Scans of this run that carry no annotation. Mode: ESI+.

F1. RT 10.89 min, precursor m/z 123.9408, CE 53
108.9289 23
92.0000 39
83.0607 23
77.0915 100
59.0681 40
55.8996 18

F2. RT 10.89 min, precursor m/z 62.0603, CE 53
62.0604 100
57.0261 18
56.0788 19

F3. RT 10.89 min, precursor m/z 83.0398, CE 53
59.9466 100

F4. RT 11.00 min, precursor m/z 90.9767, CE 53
73.0842 100
71.9900 6
50.0156 11

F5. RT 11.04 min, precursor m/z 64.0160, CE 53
64.0183 100
57.3945 25

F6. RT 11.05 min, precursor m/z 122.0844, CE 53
122.0845 17
105.0701 31
80.9479 12
75.0757 100
74.9519 6
68.0089 5
65.0532 5
57.9945 4

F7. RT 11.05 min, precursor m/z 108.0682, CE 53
77.7451 42
76.7616 44
75.6909 46
74.6829 52
62.9998 100
62.3580 42
60.0114 47
52.8482 39

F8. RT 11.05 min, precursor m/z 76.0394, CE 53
58.4102 15
58.0655 100

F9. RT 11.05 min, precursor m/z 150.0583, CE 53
136.9940 34
124.9782 31
104.0529 39
61.0109 84
56.0498 100

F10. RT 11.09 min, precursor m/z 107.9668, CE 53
106.2666 100
81.3283 95
70.8687 77
63.7220 81
62.9999 88
55.4237 72

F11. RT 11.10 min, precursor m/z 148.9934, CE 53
146.7271 67
107.9672 100
100.4157 60
92.0004 66
59.4169 47
59.3007 48
58.9890 58
57.6022 55

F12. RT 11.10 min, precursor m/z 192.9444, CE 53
185.9804 100
108.5392 94
50.5291 76

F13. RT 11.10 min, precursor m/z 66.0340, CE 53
66.0341 100
53.0024 3
52.5546 3
50.1366 3

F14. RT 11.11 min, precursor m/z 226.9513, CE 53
153.8326 26
92.0035 43
90.9768 100
82.0279 22

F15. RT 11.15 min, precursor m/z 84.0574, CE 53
79.6135 100
77.6385 80
70.8710 83
56.0498 98
53.3984 67
53.3212 71
51.6903 95

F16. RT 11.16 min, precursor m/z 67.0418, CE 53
56.8720 99
53.5468 100

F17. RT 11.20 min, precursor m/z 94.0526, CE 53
92.0021 77
89.3754 41
57.9266 41
52.0186 100

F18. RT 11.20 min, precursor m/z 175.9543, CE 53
132.9362 47
129.1047 100
126.0729 36
111.0815 53
92.0018 58
54.0521 27
53.9464 29
53.9081 33

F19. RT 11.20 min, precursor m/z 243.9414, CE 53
190.3218 69
107.9670 100
79.5989 57
75.4218 73
63.6042 58
57.3676 68
50.4443 52

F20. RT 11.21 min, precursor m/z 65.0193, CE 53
57.7183 100
50.1212 99

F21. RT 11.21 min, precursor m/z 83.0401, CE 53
66.2387 100
58.2785 67

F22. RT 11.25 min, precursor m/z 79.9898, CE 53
70.4496 80
58.6700 87
56.8383 79
53.0223 100

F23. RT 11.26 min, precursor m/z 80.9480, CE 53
54.0343 100
53.9979 37

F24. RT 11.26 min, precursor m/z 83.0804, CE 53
74.0967 100
71.9784 90
56.0501 88

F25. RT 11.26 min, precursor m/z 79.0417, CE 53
79.0417 10
74.4987 4
62.9881 4
60.5727 4
60.4386 3
59.9887 4
53.0024 5
52.0186 100
50.2853 4

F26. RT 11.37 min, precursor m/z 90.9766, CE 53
73.0842 100
73.0779 14
71.0688 12

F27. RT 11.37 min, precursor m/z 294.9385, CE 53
226.9523 97
195.0468 80
92.0056 94
92.0006 92
90.9768 100
64.9964 62

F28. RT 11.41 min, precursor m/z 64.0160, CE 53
64.0186 100

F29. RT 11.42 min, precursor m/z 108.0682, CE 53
75.9132 54
62.9998 100
55.6728 55
51.4719 45

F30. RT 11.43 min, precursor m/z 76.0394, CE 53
74.4238 20
58.0654 100
53.3370 17

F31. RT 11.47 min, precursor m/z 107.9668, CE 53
92.9174 52
69.0478 60
62.9998 100

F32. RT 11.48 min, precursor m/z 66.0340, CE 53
66.0341 100
50.2198 2

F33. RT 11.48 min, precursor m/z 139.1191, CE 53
135.9247 35
121.0400 37
92.1102 100

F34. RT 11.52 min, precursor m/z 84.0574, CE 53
78.9650 100
53.0371 87
51.9084 76

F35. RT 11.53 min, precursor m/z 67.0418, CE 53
63.2586 100
56.9918 97
50.2599 85

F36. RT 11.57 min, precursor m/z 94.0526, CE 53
92.0043 100
61.2498 56
55.6502 60
54.4777 64
53.0265 53
52.8249 56
52.0186 95

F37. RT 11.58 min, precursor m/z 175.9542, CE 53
165.1351 42
137.9574 45
131.0442 41
129.1051 100
112.8503 41
56.0282 37

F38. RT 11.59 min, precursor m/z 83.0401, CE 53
77.6555 92
63.2735 100
59.0721 94
55.8103 90

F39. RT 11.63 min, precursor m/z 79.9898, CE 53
66.3172 83
65.1006 60
53.0025 76
52.0190 100

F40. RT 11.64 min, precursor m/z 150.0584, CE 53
133.0530 50
81.9926 42
58.0288 42
56.0497 100
54.0804 42

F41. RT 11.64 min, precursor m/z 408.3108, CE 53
408.3105 64
380.8125 46
372.2926 63
299.7515 41
105.0702 69
99.0465 40
92.0007 100
91.0544 53
87.9468 35
79.0547 46

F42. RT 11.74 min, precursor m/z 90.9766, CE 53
87.0797 7
73.0842 100
71.0687 12
50.0155 12

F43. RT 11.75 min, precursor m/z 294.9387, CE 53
212.2652 23
195.0708 30
158.9642 46
90.9767 100
56.9967 22

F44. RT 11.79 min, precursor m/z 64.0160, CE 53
64.0184 100
51.6664 30

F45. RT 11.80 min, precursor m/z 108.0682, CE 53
92.0054 55
92.0005 100
67.0294 37

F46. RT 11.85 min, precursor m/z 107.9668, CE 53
66.9229 33
62.9999 100

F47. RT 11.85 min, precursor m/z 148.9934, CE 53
143.3887 100
112.2274 96
71.2768 98

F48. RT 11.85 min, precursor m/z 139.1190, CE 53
121.0397 51
92.1103 100
70.6655 23

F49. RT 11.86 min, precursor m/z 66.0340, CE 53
66.0341 100
60.8711 3

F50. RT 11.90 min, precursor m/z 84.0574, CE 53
69.5165 76
67.3876 62
65.5681 66
57.1241 62
56.0498 100
51.5437 60
51.3389 60

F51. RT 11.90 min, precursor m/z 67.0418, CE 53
61.6152 98
53.6038 100

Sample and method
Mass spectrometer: Thermo Q Exactive Orbitrap
Study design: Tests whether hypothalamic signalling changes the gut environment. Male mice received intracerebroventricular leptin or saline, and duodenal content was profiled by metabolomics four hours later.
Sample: run type: blank
Data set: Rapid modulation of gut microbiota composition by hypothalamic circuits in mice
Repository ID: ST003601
